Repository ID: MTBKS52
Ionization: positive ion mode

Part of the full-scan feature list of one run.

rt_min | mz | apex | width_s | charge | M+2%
6.22 | 643.180 | 2.3e1 | 5 | - | -
6.22 | 112.015 | 2.2e1 | 4 | - | -
6.22 | 342.309 | 1.7e1 | 5 | - | -
6.22 | 704.240 | 7.1e0 | 5 | - | -
6.23 | 158.001 | 1.6e1 | 5 | - | -
6.23 | 865.280 | 9.1e0 | 3 | - | -
6.25 | 690.215 | 3.4e1 | 6 | - | -
6.25 | 111.988 | 1.5e1 | 5 | - | -
6.25 | 115.966 | 1.4e1 | 6 | - | -
6.25 | 241.891 | 1.4e1 | 5 | - | -
6.26 | 509.145 | 3.1e1 | 7 | - | -
6.27 | 527.150 | 1.2e1 | 6 | - | -
6.27 | 175.152 | 1.2e1 | 5 | - | -
6.27 | 332.091 | 9.1e0 | 4 | - | -
6.27 | 130.011 | 9.1e0 | 5 | - | -
6.29 | 161.137 | 3.9e1 | 5 | - | -
6.29 | 184.985 | 1.1e1 | 5 | - | -
6.30 | 399.203 | 3.7e1 | 4 | - | -
6.30 | 111.983 | 1.5e1 | 4 | - | -
6.30 | 169.982 | 1.5e1 | 10 | - | -
6.31 | 156.981 | 1.5e1 | 4 | - | -
6.32 | 847.238 | 1.2e1 | 3 | - | -
6.33 | 112.018 | 2.8e1 | 10 | - | -
6.33 | 143.962 | 1.1e1 | 9 | - | -
6.33 | 139.992 | 1.1e1 | 4 | - | -
6.34 | 112.963 | 1.0e1 | 5 | - | -
6.35 | 479.151 | 1.7e1 | 5 | - | -
6.35 | 169.978 | 1.6e1 | 4 | - | -
6.36 | 186.963 | 4.5e1 | 10 | - | -
6.37 | 478.157 | 3.5e1 | 4 | - | -
6.38 | 958.213 | 5.1e0 | 3 | - | -
6.39 | 130.008 | 9.1e0 | 4 | - | -
6.40 | 171.995 | 1.6e1 | 5 | - | -
6.40 | 114.974 | 1.4e1 | 6 | - | -
6.41 | 983.091 | 9.1e0 | 4 | - | -
6.44 | 111.524 | 7.1e0 | 11 | - | -
6.45 | 420.111 | 2.1e1 | 6 | - | -
6.45 | 158.006 | 2.1e1 | 10 | - | -
6.47 | 169.983 | 1.5e1 | 4 | - | -
6.48 | 154.994 | 1.5e1 | 7 | - | -
6.48 | 100.510 | 1.4e1 | 34 | - | -
6.50 | 141.962 | 5.1e1 | 25 | - | -
6.50 | 111.985 | 2.6e1 | 14 | - | -
6.52 | 115.968 | 2.4e1 | 10 | - | -
6.52 | 143.958 | 8.1e0 | 5 | - | -
6.53 | 171.991 | 9.1e0 | 6 | - | -
6.54 | 117.959 | 1.2e1 | 3 | - | -
6.55 | 158.004 | 1.4e1 | 7 | - | -
6.55 | 111.520 | 6.1e0 | 7 | - | -
6.56 | 110.018 | 1.7e1 | 9 | - | -
6.57 | 110.022 | 2.2e1 | 10 | - | -
6.58 | 165.987 | 6.1e0 | 4 | - | -
6.59 | 186.962 | 4.1e1 | 6 | - | -
6.60 | 112.961 | 1.5e1 | 6 | - | -
6.60 | 159.965 | 9.6e0 | 2 | - | -
6.63 | 130.008 | 9.1e0 | 4 | - | -
6.64 | 102.097 | 7.0e0 | 7 | - | -
6.65 | 111.523 | 1.0e1 | 7 | - | -
6.65 | 154.993 | 1.2e1 | 3 | - | -
6.68 | 112.017 | 3.0e1 | 21 | - | -
6.69 | 159.968 | 1.3e1 | 4 | - | -
6.70 | 111.987 | 2.1e1 | 7 | - | -
6.70 | 139.988 | 1.1e1 | 6 | - | -
6.71 | 159.120 | 1.2e1 | 4 | - | -
6.73 | 102.012 | 9.1e0 | 3 | - | -
6.75 | 201.007 | 8.1e0 | 4 | - | -
6.76 | 130.011 | 8.1e0 | 6 | - | -
6.77 | 114.973 | 1.3e1 | 6 | - | -
6.77 | 156.980 | 1.1e1 | 4 | - | -
6.79 | 111.518 | 1.2e1 | 3 | - | -
6.80 | 186.960 | 5.0e1 | 27 | - | -
6.82 | 169.981 | 1.3e1 | 5 | - | -
6.82 | 143.043 | 7.1e0 | 3 | - | -
6.82 | 145.937 | 1.6e1 | 7 | - | -
6.82 | 102.011 | 6.8e0 | 4 | - | -
6.83 | 115.967 | 2.0e1 | 15 | - | -
6.83 | 139.987 | 1.5e1 | 4 | - | -
6.84 | 102.031 | 9.1e0 | 4 | - | -
6.86 | 159.965 | 1.3e1 | 4 | - | -
6.87 | 113.020 | 1.0e1 | 4 | - | -
6.87 | 156.964 | 8.1e0 | 3 | - | -
6.88 | 111.984 | 2.5e1 | 17 | - | -
6.89 | 158.006 | 1.5e1 | 9 | - | -
6.90 | 100.511 | 1.9e1 | 9 | - | -
6.90 | 1137.129 | 6.1e0 | 4 | - | -
6.91 | 102.092 | 7.1e0 | 6 | - | -
6.93 | 100.508 | 1.9e1 | 6 | - | -
6.93 | 115.965 | 1.8e1 | 4 | - | -
6.93 | 126.962 | 5.3e0 | 4 | - | -
6.94 | 111.989 | 1.8e1 | 4 | - | -
6.94 | 1461.612 | 1.5e1 | 6 | - | -
6.94 | 100.011 | 6.1e0 | 10 | - | -
6.95 | 112.017 | 3.3e1 | 10 | - | -
6.97 | 111.519 | 8.1e0 | 11 | - | -
6.98 | 149.954 | 7.1e0 | 6 | - | -
6.98 | 186.958 | 4.4e1 | 15 | - | -
7.01 | 810.238 | 6.1e0 | 5 | - | -
7.02 | 112.960 | 1.3e1 | 11 | - | -
7.02 | 329.063 | 1.1e1 | 7 | - | -
7.03 | 102.015 | 7.1e0 | 3 | - | -
